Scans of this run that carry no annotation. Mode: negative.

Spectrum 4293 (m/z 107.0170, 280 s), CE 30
59.997 (6.5)
66.010 (17.3)
76.970 (7.7)
89.006 (49.5)
107.017 (100.0)

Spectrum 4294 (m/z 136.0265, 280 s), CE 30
41.999 (2.0)
66.010 (9.6)
75.009 (4.0)
76.970 (1.3)
78.959 (22.7)
93.021 (8.3)
93.034 (1.2)
94.981 (7.8)
108.032 (5.2)
109.015 (1.7)
109.942 (100.0)
136.027 (6.9)

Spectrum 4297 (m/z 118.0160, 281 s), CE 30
44.998 (1.1)
59.014 (1.5)
60.975 (3.6)
66.010 (2.2)
71.014 (2.8)
73.030 (10.6)
74.025 (1.3)
75.008 (3.1)
76.970 (100.0)
90.010 (3.4)
94.981 (15.2)
101.006 (14.0)
118.016 (10.4)

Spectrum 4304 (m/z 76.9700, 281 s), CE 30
40.018 (0.5)
76.970 (100.0)

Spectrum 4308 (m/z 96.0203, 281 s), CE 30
76.970 (100.0)
77.969 (9.8)
78.959 (1.7)
78.967 (4.0)
96.020 (3.1)

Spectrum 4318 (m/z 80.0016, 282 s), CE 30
40.019 (15.5)
64.007 (7.3)
80.002 (100.0)

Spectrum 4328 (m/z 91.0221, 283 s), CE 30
50.004 (34.6)
59.014 (10.3)
72.993 (4.7)
74.991 (100.0)
91.022 (89.9)

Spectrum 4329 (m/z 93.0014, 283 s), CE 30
65.014 (100.0)
66.010 (90.8)
74.991 (81.8)

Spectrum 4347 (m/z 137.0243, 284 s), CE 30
41.998 (8.9)
66.010 (14.1)
76.970 (10.8)
78.959 (25.3)
81.929 (3.2)
93.020 (7.0)
93.034 (6.8)
94.981 (43.7)
109.942 (100.0)
110.946 (7.5)
111.937 (90.8)
137.025 (9.0)

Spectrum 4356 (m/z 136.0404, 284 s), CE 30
65.014 (1.1)
65.998 (1.0)
66.010 (4.0)
75.009 (3.1)
76.970 (2.0)
78.959 (15.8)
93.021 (2.1)
93.035 (2.0)
94.981 (11.4)
109.942 (100.0)
110.946 (1.6)
136.041 (1.1)

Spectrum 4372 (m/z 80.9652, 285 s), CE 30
40.019 (13.9)
80.965 (100.0)

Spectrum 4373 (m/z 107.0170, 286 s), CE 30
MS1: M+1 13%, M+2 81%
51.994 (7.4)
66.010 (13.3)
89.006 (53.6)
107.017 (100.0)

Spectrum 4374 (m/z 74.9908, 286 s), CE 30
50.043 (23.1)
51.590 (21.4)
57.993 (100.0)

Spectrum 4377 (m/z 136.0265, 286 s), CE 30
41.998 (2.7)
65.014 (1.4)
66.010 (10.4)
75.009 (2.7)
76.970 (1.3)
78.959 (8.1)
93.021 (9.8)
94.980 (8.9)
108.031 (4.5)
109.015 (1.5)
109.942 (100.0)
136.027 (11.3)

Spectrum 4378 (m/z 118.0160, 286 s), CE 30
44.998 (1.8)
59.014 (1.9)
60.975 (5.3)
66.010 (2.5)
71.014 (1.1)
73.030 (6.9)
74.025 (2.0)
75.009 (1.6)
76.970 (100.0)
78.959 (1.1)
89.024 (1.8)
90.010 (3.7)
94.981 (14.5)
99.926 (1.1)
101.006 (18.1)
118.016 (9.3)

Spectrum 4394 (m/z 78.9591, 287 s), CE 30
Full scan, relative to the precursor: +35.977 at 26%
43.601 (2.5)
44.713 (3.2)
65.750 (2.9)
71.600 (2.7)
78.959 (100.0)

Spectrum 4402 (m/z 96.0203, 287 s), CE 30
76.970 (100.0)
77.970 (10.4)
78.959 (2.4)
78.967 (3.4)
96.020 (3.0)

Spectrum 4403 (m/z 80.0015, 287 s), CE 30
40.019 (20.8)
80.002 (100.0)

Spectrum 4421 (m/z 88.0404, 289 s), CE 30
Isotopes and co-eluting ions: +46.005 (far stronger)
41.003 (12.8)
41.998 (2.4)
43.019 (21.7)
44.014 (1.9)
44.998 (2.4)
58.006 (1.3)
59.014 (100.0)
60.993 (2.1)
71.014 (24.6)
72.993 (1.2)
73.011 (2.0)
88.040 (75.6)

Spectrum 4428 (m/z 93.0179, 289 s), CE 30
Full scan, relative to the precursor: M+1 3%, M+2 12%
65.015 (10.9)
66.010 (11.0)
74.991 (7.7)
93.021 (100.0)

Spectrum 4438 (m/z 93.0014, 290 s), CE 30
65.015 (89.6)
65.999 (16.2)
66.010 (100.0)
72.027 (10.7)
74.991 (62.7)
81.938 (11.7)

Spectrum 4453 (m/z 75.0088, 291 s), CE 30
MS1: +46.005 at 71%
57.993 (8.3)
75.009 (100.0)

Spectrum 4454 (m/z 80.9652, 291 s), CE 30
40.019 (4.2)
80.965 (100.0)

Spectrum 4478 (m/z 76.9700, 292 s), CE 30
64.064 (0.6)
76.970 (100.0)

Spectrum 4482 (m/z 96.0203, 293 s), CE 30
76.970 (100.0)
77.969 (9.7)
78.959 (1.9)
78.967 (3.5)
96.020 (3.0)

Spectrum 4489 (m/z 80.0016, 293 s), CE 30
40.019 (21.7)
80.002 (100.0)

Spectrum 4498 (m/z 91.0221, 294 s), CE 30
50.004 (38.4)
59.014 (10.9)
60.017 (11.6)
74.991 (100.0)
91.022 (97.0)

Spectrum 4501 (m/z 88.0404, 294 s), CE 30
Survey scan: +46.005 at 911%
41.003 (8.6)
41.998 (1.3)
43.019 (15.1)
44.998 (2.8)
59.014 (100.0)
60.993 (1.1)
71.014 (24.5)
73.012 (1.3)
88.040 (36.6)

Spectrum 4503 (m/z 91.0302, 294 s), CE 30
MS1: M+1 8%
50.004 (27.9)
59.014 (9.3)
60.017 (8.5)
74.991 (87.0)
91.030 (100.0)

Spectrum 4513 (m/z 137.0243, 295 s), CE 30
41.999 (5.8)
66.010 (18.2)
66.052 (2.9)
76.970 (7.2)
78.959 (11.0)
82.934 (3.0)
93.021 (8.5)
93.034 (4.1)
94.981 (49.0)
95.024 (3.4)
109.016 (4.9)
109.942 (100.0)
110.946 (5.7)
111.938 (95.6)
137.025 (8.3)

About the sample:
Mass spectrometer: Thermo Orbitrap Exploris 120
Preparation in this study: Cells scraped in cold 80% methanol, sonicated, dried under nitrogen, reconstituted; HILIC (BEH Amide) negative-mode Orbitrap Exploris 120, m/z 70-1050, MS2 HCD; pooled QC injected every 10 runs.
Run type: pooled QC
Sample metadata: chromatography: HILIC; ACQUITY UPLC BEH Amide (150 x 2.1 mm, 1.7 μm); material: Tumor cells
Data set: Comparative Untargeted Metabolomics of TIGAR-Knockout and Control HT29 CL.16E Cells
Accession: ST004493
